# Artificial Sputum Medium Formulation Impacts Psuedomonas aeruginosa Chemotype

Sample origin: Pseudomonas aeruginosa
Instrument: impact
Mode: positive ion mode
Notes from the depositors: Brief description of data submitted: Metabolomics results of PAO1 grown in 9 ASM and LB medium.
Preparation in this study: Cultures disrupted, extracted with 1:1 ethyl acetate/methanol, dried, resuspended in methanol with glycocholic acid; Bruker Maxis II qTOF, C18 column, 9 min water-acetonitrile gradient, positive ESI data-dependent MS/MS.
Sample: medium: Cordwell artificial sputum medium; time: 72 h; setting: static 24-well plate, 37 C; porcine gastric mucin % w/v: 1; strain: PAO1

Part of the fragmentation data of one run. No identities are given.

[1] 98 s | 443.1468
233.0673,100; 234.0714,16;
124.0889,10; 441.1461,8;
254.1006,7; 186.0334,6;
108.0452,6; 323.2244,3;
219.1729,3; 92.0491,3;
321.2122,3

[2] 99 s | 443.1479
233.0683,100; 186.0318,17;
234.0707,16; 108.0444,9;
441.1427,9; 124.0864,7;
187.0348,5; 122.0654,5;
127.0405,4; 156.0110,4

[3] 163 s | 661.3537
213.1232,100; 656.3618,15;
214.1274,13; 341.1445,10;
227.1036,10; 116.0703,8;
454.2300,8; 472.2440,7;
543.2794,6; 129.1024,4;
428.2533,4; 240.1369,4;
300.1576,4; 315.1627,4;
610.3426,4; 657.3666,4;
638.3505,4; 628.3653,4;
342.1390,3; 223.1084,3;
251.1753,3; 544.2781,3;
445.2134,3

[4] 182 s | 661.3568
213.1224,100; 214.1260,23;
129.1002,21; 227.1014,18;
656.3611,15; 116.0697,11;
215.1294,10; 70.0668,9;
659.3437,8; 454.2292,8;
229.1126,7; 426.2348,7;
170.0600,7; 199.1054,7;
396.1863,6; 426.1978,6;
452.2233,6; 152.1447,6;
316.1667,6; 583.3547,5;
71.0689,5; 272.1588,5;
315.1674,5; 428.2661,5;
515.2820,5; 233.0905,5;
412.2344,5; 593.0974,5

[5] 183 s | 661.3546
213.1228,100; 214.1258,23;
341.1429,18; 428.2550,14;
227.1022,12; 472.2396,11;
543.2805,11; 116.0717,9;
656.3736,9; 152.0564,8;
611.3440,8; 555.2905,7;
228.1336,7; 455.2339,7;
70.0652,7; 401.2603,7;
240.1351,6; 102.0562,6;
472.2118,6; 244.1308,6;
657.3566,5; 359.6711,5;
441.0551,5; 457.0918,5;
128.0430,5; 353.2217,5;
84.0800,5; 122.0995,5

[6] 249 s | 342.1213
211.0865,100; 342.1208,63;
210.0798,47; 212.0906,12;
328.1077,11; 172.0440,10;
207.0567,9; 252.0907,9;
97.1049,9; 197.0708,8;
128.0522,8; 182.0839,7;
132.0120,6; 95.0835,6;
239.0631,6; 298.1254,5;
243.0831,5; 248.0181,5;
153.0289,5; 104.9926,5;
121.0910,4; 174.0382,4;
308.9208,4; 88.0143,4;
263.1656,4; 274.0665,4

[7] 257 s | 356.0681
207.0551,100; 219.0222,96;
256.9627,61; 244.0388,44;
253.0452,43; 237.0328,41;
179.0600,31; 225.0666,30;
208.0560,28; 274.9761,23;
255.0898,19; 226.0675,18;
98.9747,17; 211.0876,15;
220.0246,15; 141.0999,15;
181.0728,14; 238.0341,10;
281.0280,10; 123.0826,9;
255.0410,9; 263.0150,8;
316.9579,8; 133.1013,7;
195.1495,7; 200.0735,7;
81.0746,7; 251.1167,7

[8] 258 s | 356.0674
207.0540,100; 219.0210,93;
244.0400,37; 179.0590,37;
237.0320,35; 253.0446,35;
256.9642,33; 255.0912,22;
210.0808,16; 225.0659,16;
181.0783,15; 141.0147,13;
220.0276,11; 254.0492,11;
255.0448,11; 274.9723,9;
273.0529,9; 211.0859,9;
281.0260,7; 237.0777,7;
208.0569,7; 272.9400,7;
256.0980,7; 132.0102,7;
263.0161,7; 180.0686,6;
287.1083,6; 67.0618,6

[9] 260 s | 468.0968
247.0465,100; 207.0547,20;
244.0382,19; 253.0446,18;
225.0657,10; 219.0222,7;
237.0322,6; 263.0094,4;
281.0249,3

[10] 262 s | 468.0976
247.0465,100; 207.0543,21;
253.0433,16; 244.0393,15;
225.0666,10; 219.0219,9;
237.0336,8; 263.0114,4;
208.0582,3; 181.0759,3

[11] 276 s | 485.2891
412.2848,100; 337.2515,56;
413.2902,26; 430.2967,23;
319.2394,15; 338.2567,15;
470.2911,12; 213.1615,10;
158.0803,9; 431.2996,8;
209.1308,8; 227.1414,6;
320.2443,6; 225.1653,5;
159.1166,5; 227.1822,5;
229.1588,5; 157.1003,4;
199.1450,4; 76.0399,4;
171.1147,4; 241.1941,4;
133.1003,3; 135.1163,3;
468.2358,3; 295.2425,3;
147.1180,3; 210.1429,3

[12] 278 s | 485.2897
412.2845,100; 337.2524,70;
413.2866,61; 319.2419,25;
227.1428,23; 338.2565,23;
430.2959,18; 213.1630,18;
470.2875,14; 158.0802,12;
209.1310,12; 227.1804,10;
431.2986,9; 199.1478,9;
159.1157,8; 237.1634,8;
293.2255,7; 229.1549,7;
76.0397,7; 159.0840,7;
320.2476,6; 241.1559,6;
295.2060,6; 223.1496,6;
450.2330,6; 157.1020,6;
468.2453,5; 255.1732,5

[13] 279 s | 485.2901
412.2859,100; 337.2516,90;
319.2440,47; 227.1430,40;
413.2833,38; 430.2948,25;
338.2563,23; 158.0810,21;
470.2880,21; 228.1464,18;
213.1643,15; 209.1319,15;
199.1478,15; 456.2480,14;
468.2434,13; 225.1639,12;
241.1575,12; 211.1472,12;
227.1784,12; 76.0437,10;
320.2451,10; 223.1471,10;
414.2870,10; 157.1053,9;
197.1308,9; 143.0835,8;
215.1764,7; 431.3042,7

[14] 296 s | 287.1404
268.0949,100; 175.0144,72;
270.1830,51; 269.1017,28;
212.1071,26; 159.0677,20;
184.0724,14; 184.1110,13;
240.2320,9; 86.0622,8;
271.1916,8; 198.0879,6;
147.1188,6; 161.0661,6;
106.0419,6; 216.0507,6;
132.0937,6; 142.9526,5;
113.0577,5; 131.9505,5;
140.9999,5; 228.2300,5;
270.1031,5; 105.0344,4;
170.0058,4; 196.0724,4;
160.9578,4; 188.0589,4

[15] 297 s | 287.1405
268.0965,100; 175.0157,46;
270.1864,45; 159.0677,40;
212.1072,23; 269.0993,15;
184.1128,14; 172.0731,13;
175.0617,7; 98.9750,6;
271.1883,6; 269.1745,6;
185.0807,5; 77.0386,5;
160.0680,5; 240.2354,5;
158.9927,4; 167.0362,4;
109.0656,4; 141.1307,4;
270.8545,4; 143.0714,3;
230.0720,3; 160.9940,3;
162.9819,3; 198.0860,3;
84.0892,3; 99.0820,3

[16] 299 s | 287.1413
268.0970,100; 270.1855,52;
175.0146,49; 159.0680,38;
269.0991,25; 212.1078,15;
184.1107,12; 172.0739,9;
271.1908,6; 147.1165,6;
270.0987,5; 185.0814,4;
158.0601,4; 160.0742,3

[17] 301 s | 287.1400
268.0965,100; 270.1849,50;
175.0149,32; 159.0675,29;
269.1013,24; 271.1874,14;
212.1074,10; 184.1121,9;
147.1173,7; 213.1107,6;
270.1049,5; 176.0202,5;
160.0766,4; 91.0547,3;
172.0745,3; 240.2357,3

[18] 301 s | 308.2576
308.2603,100; 95.0894,11;
164.0970,10; 104.9957,10;
155.0729,8; 171.0645,8;
236.0956,8; 268.0872,7;
91.0558,7; 113.0957,7;
205.0140,7; 249.0855,7;
189.0704,7; 238.0806,7;
166.0508,7; 219.0813,6;
131.0011,6; 159.1140,6;
186.0095,6; 187.0455,6;
120.9944,6; 173.0967,6;
146.9157,6; 254.8653,6;
158.0732,5; 174.9888,5;
226.0281,5

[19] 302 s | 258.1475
258.1477,100; 98.9754,62;
198.0907,61; 184.0743,43;
159.0664,25; 158.0592,21;
172.0744,17; 186.0534,16;
162.0534,13; 212.1070,13;
185.0798,13; 183.0661,12;
199.0961,12; 175.0622,9;
160.0728,8; 144.0432,7;
130.0639,6; 146.0621,6;
132.0434,5; 209.0708,5;
171.0653,5; 188.0705,5;
226.1222,5; 146.0219,4;
170.0586,4; 158.9937,4;
182.0956,4; 142.9570,4

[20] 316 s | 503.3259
244.1688,100; 260.1634,77;
261.1667,17; 245.1719,16;
242.1515,5

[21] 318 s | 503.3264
244.1684,100; 260.1635,78;
245.1726,17; 261.1673,14

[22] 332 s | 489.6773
333.1113,100; 319.0967,38;
342.1174,36; 268.0958,23;
328.1020,20; 334.1146,13;
489.6780,13; 305.0811,11;
314.0856,9; 370.0966,7;
320.0964,5; 269.1010,4;
335.1077,3; 280.0646,3

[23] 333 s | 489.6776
333.1113,100; 342.1165,43;
319.0963,33; 268.0955,22;
328.1013,20; 489.6775,14;
305.0820,13; 334.1150,9;
314.0859,8; 280.0649,7;
343.1217,6; 370.0970,5;
320.0988,3

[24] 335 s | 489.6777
333.1113,100; 342.1163,44;
319.0963,36; 328.1013,24;
268.0958,23; 305.0809,15;
489.6790,12; 314.0849,12;
334.1147,9; 280.0649,6;
370.0965,6; 343.1195,5;
269.0987,4

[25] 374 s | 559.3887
272.2001,100; 288.1947,94;
270.1839,31; 289.1981,20;
273.2041,15; 271.1881,10

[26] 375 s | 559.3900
288.1956,100; 272.2006,87;
270.1842,25; 289.1985,23;
273.2043,19; 292.1671,6;
271.1882,6; 290.2017,5;
294.1805,3

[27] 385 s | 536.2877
536.2869,100; 211.0847,52;
210.0801,48; 236.0938,35;
490.1378,21; 237.0993,11;
379.2018,10; 446.1536,10;
491.1443,10; 521.2753,9;
365.1834,6; 186.9829,5;
125.0932,5; 407.1945,5;
153.1289,4; 522.2769,4;
149.0433,4; 215.1053,4;
523.2742,4; 319.2261,4;
485.2884,4; 492.1429,4;
398.2213,4; 246.1298,4;
276.0219,4; 385.7355,4;
177.0859,4; 212.0841,4

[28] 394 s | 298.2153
298.2155,100; 159.0674,45;
172.0747,30; 185.0808,19;
184.0746,16; 186.0868,10;
173.0814,7; 160.0729,6;
168.0795,3; 158.0595,2;
198.0898,2; 199.0989,2;
296.2000,2

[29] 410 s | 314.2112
314.2103,100; 175.0609,15;
198.0898,14; 184.0729,14;
160.0746,8; 174.0533,8;
159.0682,8; 188.0698,8;
146.0599,7; 185.0816,7;
172.0767,7; 268.0973,7;
269.0983,7; 186.0548,5;
162.0532,4; 176.0647,4;
186.0916,3; 117.0710,3;
183.0684,3; 258.1442,3;
130.0245,3; 199.0972,3;
296.2043,3; 213.1095,3;
144.0446,3; 240.1360,3;
112.0769,3; 147.0701,3

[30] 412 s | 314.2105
314.2100,100; 175.0623,18;
184.0752,12; 199.0957,10;
268.0996,8; 146.0598,8;
172.0727,7; 198.0929,7;
158.0595,7; 174.0571,7;
159.0706,6; 188.0686,6;
176.0665,5; 183.0686,5;
132.0783,5; 162.0554,5;
269.1037,4; 212.1040,4;
185.0856,4; 240.1432,3;
84.0888,3; 160.0603,3;
186.0540,3; 187.0860,3;
189.0778,2; 226.1221,2;
151.1127,2; 149.0242,2

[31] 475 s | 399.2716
399.2714,100; 184.0730,5;
137.0663,4; 397.4516,4;
175.0159,3; 151.0740,3;
177.0899,3; 293.1447,3;
124.9991,3; 101.0218,3;
111.0806,2; 361.2105,2;
153.0541,2; 154.0220,2;
166.9753,2; 137.0941,2;
215.1815,2; 339.2314,2;
355.2430,2; 192.9493,2;
264.2776,2; 142.1239,2;
219.1023,2

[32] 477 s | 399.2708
399.2714,100; 306.2450,5;
357.1467,5; 279.0273,5;
353.2733,5; 101.0933,5;
382.3911,5; 286.1863,5;
355.2362,4; 137.1291,4;
239.1649,4; 143.1144,4;
204.9849,4; 109.1002,4;
161.0936,4; 171.0459,4;
287.1221,4; 160.0724,4;
229.1511,4; 321.2745,4;
125.0010,3; 146.1172,3;
225.0704,3; 365.2011,3;
184.0817,3

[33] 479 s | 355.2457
355.2460,100; 247.1264,12;
315.1949,7; 186.0350,7;
143.0863,7; 124.9995,6;
187.0219,6; 186.9765,6;
159.1179,6; 81.0690,5;
164.1133,5; 214.9903,5;
251.0796,5; 123.0810,5;
235.0372,5; 317.1823,5;
196.0726,5; 137.0942,5;
206.1314,5; 239.0976,5

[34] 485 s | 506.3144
506.3142,100; 210.0786,35;
212.0933,27; 236.0937,21;
237.0982,12; 449.2423,11;
211.0826,10; 450.2492,9;
491.3024,8; 242.1858,8;
213.0979,7; 225.1551,7;
250.1104,6; 195.1035,5;
349.2389,5; 103.0385,5;
251.1166,5; 185.1321,5;
117.0711,5; 300.1573,5;
125.0590,5; 142.0772,5;
330.8755,5; 489.2717,5;
228.1302,5; 113.0960,4;
137.0978,4; 185.0079,4

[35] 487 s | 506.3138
506.3130,100; 212.0942,43;
211.0831,40; 210.0781,36;
449.2461,25; 295.2260,19;
250.1106,18; 225.1600,17;
197.0711,13; 450.2406,12;
226.1620,12; 491.2921,11;
242.1872,10; 121.1049,10;
278.2206,9; 85.0677,9;
305.3009,8; 153.1252,8;
228.0898,7; 157.1087,7;
236.1196,6; 236.0981,6;
123.0425,6; 223.0888,6;
141.1028,6; 183.0901,6;
289.0674,6; 235.0878,5

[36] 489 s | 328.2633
328.2641,100; 326.3785,23;
186.2225,9; 172.0732,8;
173.0807,8; 184.0726,7;
98.9855,6; 268.2625,6;
160.0723,4; 159.0642,4;
229.2090,3; 310.3091,3;
311.3194,3; 216.1042,3;
191.1049,3; 123.1163,3;
184.2039,3; 187.0974,3;
270.2284,3; 140.1006,2

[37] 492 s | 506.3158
506.3149,100; 210.0770,19;
211.0854,14; 212.0930,13;
449.2426,13; 236.0955,10;
250.1101,8; 491.2924,8;
120.0665,7; 295.2258,7;
492.3023,6; 251.1138,5;
434.2201,5; 450.2453,4;
296.3340,4; 355.2693,4;
119.0829,4; 335.2104,3;
391.1891,3; 278.2167,3;
132.9888,3; 181.0825,3;
296.2306,3; 424.2799,3;
151.1107,3; 234.9523,3;
299.3012,3; 345.1611,3

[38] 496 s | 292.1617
159.0681,100; 173.0801,14;
221.1284,8; 256.1529,8;
292.1621,8; 242.1386,7;
196.0767,7; 165.0673,5;
228.1423,4; 233.1304,4;
166.0751,4; 162.0883,4;
224.1079,4; 189.1131,3;
256.1840,3

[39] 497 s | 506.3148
506.3123,100; 210.0770,34;
211.0842,30; 212.0934,15;
236.0943,14; 197.0696,14;
250.1085,12; 491.2830,12;
449.2445,10; 213.0965,8;
492.2970,7; 295.2273,7;
450.2479,7; 107.0852,7;
126.0539,6; 184.0735,5;
376.2489,5; 251.1119,5;
373.2206,5; 139.0866,5;
237.0954,4; 133.0851,4;
198.0767,4; 296.2246,4;
137.0999,4; 153.0912,4;
179.1052,4; 139.1089,4

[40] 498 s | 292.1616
159.0676,100; 173.0826,13;
165.0698,8; 160.0730,6;
256.1514,6; 292.1624,5;
163.1003,4; 278.1526,4;
221.1284,4; 133.0843,3;
235.1459,3; 255.1339,3;
269.1396,3; 188.0685,3;
189.1104,3

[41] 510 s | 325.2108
186.2222,100; 325.2086,94;
223.9802,54; 144.0597,34;
173.0821,23; 242.1843,23;
246.1149,22; 143.0883,21;
269.1418,21; 284.3117,20;
160.0723,19; 91.0560,19;
102.0564,19; 175.0138,19;
193.0837,19; 121.0148,18;
183.0644,18; 188.2318,18;
109.0281,17; 138.0525,17;
157.1005,17; 137.0135,17;
168.1061,17; 241.9862,17;
185.0809,16

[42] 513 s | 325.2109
186.2203,100; 325.2103,85;
190.0317,33; 223.9777,29;
187.2252,22; 147.1219,21;
104.9958,21; 153.1324,19;
98.9852,18; 223.0890,17;
104.9812,16; 178.0342,16;
190.1634,16; 204.1788,16;
164.1031,15; 282.2823,15;
266.0003,14; 213.0970,14;
245.9617,14; 121.0634,14;
172.0381,14; 193.0838,14;
129.0697,13; 219.1418,13;
229.1609,13; 284.3017,12

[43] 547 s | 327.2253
186.2202,100; 327.2247,99;
121.0129,59; 285.3028,54;
284.2936,45; 123.0424,41;
137.0062,37; 184.2065,35;
173.0457,24; 127.0881,22;
178.1685,21; 95.0879,20;
86.0985,20; 136.1189,19;
98.9863,18; 71.0874,18;
176.0734,17; 130.0207,16;
268.2636,16; 285.0927,16;
123.0811,15; 130.1213,15;
158.1044,15; 235.1287,15

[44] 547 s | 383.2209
383.2207,100; 138.0555,20;
258.1454,19; 98.9833,19;
148.0760,18; 211.0928,18;
110.0739,17; 153.0484,17;
251.0941,17; 131.0844,16;
159.0681,16; 219.0953,16;
282.2741,16; 381.1911,16;
152.1518,16; 172.0708,15;
225.1133,15; 144.9338,15;
216.0414,15; 296.2852,15;
327.2622,15; 274.1785,14

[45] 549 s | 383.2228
172.0747,100; 139.1124,43;
219.0977,40; 381.6868,38;
99.0787,37; 301.2187,36;
159.0166,35; 163.1084,35;
237.1125,35; 165.1594,34;
69.0710,33; 356.1305,31;
136.0471,30; 295.1939,30;
383.2218,30; 132.0900,29;
159.0622,29; 274.1836,29

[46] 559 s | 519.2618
519.2598,100; 260.1649,9;
479.2685,8; 351.1378,5;
480.2806,5; 517.4325,5;
210.0815,5; 153.1357,4;
157.0807,4; 332.1387,3;
353.2330,3; 104.0701,3;
459.2656,3; 434.8641,3;
485.2817,3; 97.1017,3;
226.1203,3; 264.2726,3;
235.1406,3; 343.1545,3;
171.1363,3; 407.2092,3;
457.2879,3; 249.1469,3;
266.1027,3; 401.3349,3;
419.2329,2; 503.2461,2

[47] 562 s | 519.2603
519.2593,100; 260.1652,11;
211.0862,8; 459.3829,4;
181.0971,4; 213.1081,4;
124.9971,4; 364.1792,3;
154.0627,3; 391.2869,3;
409.2137,3; 243.0743,3;
249.1022,3; 339.1502,3;
149.0567,3; 323.1598,3;
269.1369,3; 348.1885,3;
517.3718,3; 114.0637,3;
407.2506,3; 459.2447,3;
144.0862,3; 261.1693,3;
307.1030,3; 460.2601,3

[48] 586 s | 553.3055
553.3034,100; 551.6293,35;
551.3911,29; 264.2686,13;
363.1775,8; 381.2642,8;
550.6266,7; 265.2714,7;
307.1088,6; 419.2329,5;
363.2519,4; 475.2924,4;
511.2995,4; 283.1509,4;
473.3462,4; 504.5121,3;
253.1057,3; 109.1049,3;
71.0859,3; 181.0828,3;
287.1801,3; 364.1801,3;
423.1903,3; 298.3423,3;
310.3604,3; 356.2451,3;
237.1090,2; 382.2638,2

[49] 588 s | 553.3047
553.3057,100; 551.3914,47;
551.6304,28; 381.2616,23;
264.2642,8; 363.2511,7;
364.2549,7; 550.6315,6;
363.1716,6; 419.2299,5;
211.1319,5; 193.1196,5;
283.2584,4; 265.2720,4;
252.2659,4; 382.2671,3;
551.3434,3; 136.0526,3;
327.2485,3; 391.2860,3;
511.2809,3; 253.1064,2;
259.1609,2; 510.2761,2;
333.2356,2; 153.0483,2;
120.0796,2; 413.2676,2

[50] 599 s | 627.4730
308.2572,100; 377.2789,39;
627.4725,29; 309.2611,24;
233.1902,14; 378.2838,9;
525.8985,7; 102.0555,7;
310.2667,3; 526.9025,3

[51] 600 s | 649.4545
649.4536,100; 525.8975,6;
264.2671,6; 526.8964,5;
330.2363,3; 326.3442,3;
647.4582,3; 647.4988,2;
211.0925,2; 181.0842,2;
331.2443,1; 542.9128,1;
352.2867,1; 99.0443,1;
227.1086,1; 554.2313,1;
647.3613,1; 197.0744,1;
543.9109,1; 377.1570,1;
472.1787,1; 365.1953,1;
527.8989,1; 353.2005,1;
95.0478,1; 107.0478,1;
523.8955,1; 615.3243,1
